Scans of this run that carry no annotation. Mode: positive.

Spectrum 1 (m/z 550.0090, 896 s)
115.9604:12 133.9719:10 247.9316:5 525.9933:9 526.9931:100 527.4980:23 527.9918:10 528.4829:4 538.5005:17

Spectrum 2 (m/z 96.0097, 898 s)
77.9973:11 85.0059:6 86.0048:4 87.0046:100 96.0114:57

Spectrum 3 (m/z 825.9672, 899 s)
247.9355:12 337.9001:16 357.9075:8 521.9542:7 579.9305:11 581.9386:13 693.9523:16 789.9762:7 822.0064:7 825.9690:100

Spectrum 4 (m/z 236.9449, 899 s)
168.9270:19 169.9354:25 183.9136:20 186.9396:27 201.9257:9 203.9368:21 204.9494:9 213.9237:100 231.9357:20 236.9462:13

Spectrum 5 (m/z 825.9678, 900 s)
246.9283:15 254.9685:13 263.9042:20 335.9060:19 337.8926:26 375.9146:13 581.9375:25 693.9338:25 761.3526:13 825.9574:100

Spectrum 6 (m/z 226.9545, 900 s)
114.9753:32 146.9630:38 161.9697:28 163.9413:65 181.9510:100 184.9687:29 186.9566:41 187.0376:31 203.9388:35 204.9674:57

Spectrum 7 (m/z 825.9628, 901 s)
259.9565:13 263.9060:20 264.8873:9 358.8932:12 579.9402:12 581.9336:22 583.9294:11 693.9559:12 822.0184:14 825.9694:100

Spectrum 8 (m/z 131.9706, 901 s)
90.9492:78 97.0115:12 98.9511:13 99.0075:21 108.9587:19 113.9644:100 116.9692:15 120.0255:35 122.0207:18 131.9736:49

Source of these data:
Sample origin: Citrus sinensis
Mass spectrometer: maXis 4G
Preparation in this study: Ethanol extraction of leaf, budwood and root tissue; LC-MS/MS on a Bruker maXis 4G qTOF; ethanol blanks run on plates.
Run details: setting: orchard grove; disease rating: 5; strain: Hamlin scion; genotype: rootstock Swingle; material: Budwood; extract: ethanol; health: Sick
Title: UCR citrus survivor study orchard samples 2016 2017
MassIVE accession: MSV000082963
